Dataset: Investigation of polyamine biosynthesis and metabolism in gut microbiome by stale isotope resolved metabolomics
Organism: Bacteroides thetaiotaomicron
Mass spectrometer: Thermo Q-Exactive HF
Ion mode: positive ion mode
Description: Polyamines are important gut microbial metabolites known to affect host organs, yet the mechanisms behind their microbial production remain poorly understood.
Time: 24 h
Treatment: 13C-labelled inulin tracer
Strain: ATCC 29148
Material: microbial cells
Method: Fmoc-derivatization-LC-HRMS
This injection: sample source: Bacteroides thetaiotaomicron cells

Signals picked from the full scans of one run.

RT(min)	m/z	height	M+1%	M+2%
8.15	660.495	8.9e5	-	-
8.15	180.555	7.0e6	-	-
8.15	341.108	3.8e6	24	-
8.15	437.341	2.7e6	30	-
8.15	288.078	2.6e6	50	-
8.15	579.170	2.6e6	47	-
8.15	465.649	1.5e6	-	-
8.15	312.330	1.3e6	-	-
8.15	317.099	1.3e6	-	-
8.15	652.468	1.2e6	60	-
8.15	639.726	1.2e6	-	-
8.15	415.108	9.3e5	-	-
8.15	655.478	8.0e5	-	-
8.15	434.171	8.0e5	-	-
8.16	455.352	7.6e6	34	-
8.16	407.625	6.6e6	52	-
8.16	308.316	6.5e6	35	-
8.16	310.323	3.3e6	-	-
8.16	436.646	2.0e6	48	-
8.16	619.202	1.4e6	-	-
8.16	469.128	1.0e6	-	-
8.16	145.019	8.4e5	-	-
8.16	364.144	7.8e5	-	-
8.17	473.363	6.0e6	39	-
8.17	436.629	5.0e6	49	-
8.17	336.100	4.5e6	-	-
8.17	301.293	4.3e6	-	-
8.17	520.197	1.9e6	-	-
8.17	579.207	1.7e6	58	-
8.17	465.685	1.5e6	-	-
8.17	527.171	1.4e6	-	-
8.17	619.238	1.1e6	-	-
8.17	296.059	9.5e5	-	-
8.18	436.664	3.5e6	58	-
8.18	514.178	3.2e6	87	-
8.18	317.117	2.4e6	-	-
8.18	344.638	1.9e6	54	-
8.18	527.673	1.8e6	-	-
8.18	556.175	1.5e6	71	-
8.18	356.620	1.4e6	-	-
8.18	691.195	1.2e6	44	-
8.18	623.216	9.0e5	-	-
8.18	274.292	8.9e5	-	-
8.19	409.176	6.0e6	27	-
8.19	315.617	2.3e6	-	-
8.19	399.655	1.9e6	-	-
8.19	179.067	1.9e6	-	-
8.19	413.079	1.2e6	-	-
8.19	302.094	8.5e5	-	-
8.19	516.211	8.3e5	-	-
8.20	288.096	6.9e6	48	-
8.20	179.072	5.3e6	-	-
8.20	633.190	4.2e6	35	-
8.20	526.200	3.9e6	-	-
8.20	255.158	3.8e6	-	-
8.20	501.202	3.1e6	39	-
8.20	86.061	2.6e6	-	-
8.20	104.071	2.3e6	-	-
8.20	578.159	2.0e6	-	-
8.20	688.232	1.8e6	-	-
8.20	397.107	1.7e6	-	-
8.20	213.124	1.7e6	-	-
8.20	382.096	1.4e6	-	-
8.20	408.629	1.3e6	-	-
8.20	181.056	1.2e6	-	-
8.20	354.065	7.8e5	-	-
8.21	494.228	7.9e6	30	-
8.21	582.181	7.4e6	36	-
8.21	326.139	7.2e6	32	-
8.21	575.149	7.1e6	29	-
8.21	425.207	4.9e6	36	-
8.21	622.212	2.2e6	-	-
8.21	633.154	2.1e6	36	-
8.21	457.172	2.1e6	-	-
8.21	500.180	1.8e6	-	-
8.21	567.170	1.3e6	-	-
8.21	760.257	1.2e6	-	-
8.21	476.167	1.2e6	-	-
8.21	363.031	1.1e6	-	-
8.21	386.139	1.0e6	-	-
8.21	311.326	1.0e6	-	-
8.21	650.180	9.7e5	-	-
8.21	377.081	9.3e5	-	-
8.21	279.159	8.1e5	-	-
8.22	324.054	5.1e6	-	-
8.22	549.734	4.2e6	39	-
8.22	563.149	3.6e6	43	-
8.22	481.190	2.9e6	-	-
8.22	154.990	2.5e6	-	-
8.22	379.639	2.4e6	75	-
8.22	342.065	1.9e6	-	-
8.22	348.121	1.7e6	-	-
8.22	177.070	1.7e6	-	-
8.22	520.699	1.7e6	-	-
8.22	225.196	1.4e6	-	-
8.22	323.088	1.2e6	-	-
8.22	102.055	1.2e6	-	-
8.22	182.024	1.1e6	-	-
8.22	212.107	1.1e6	-	-
8.22	363.136	1.0e6	-	-
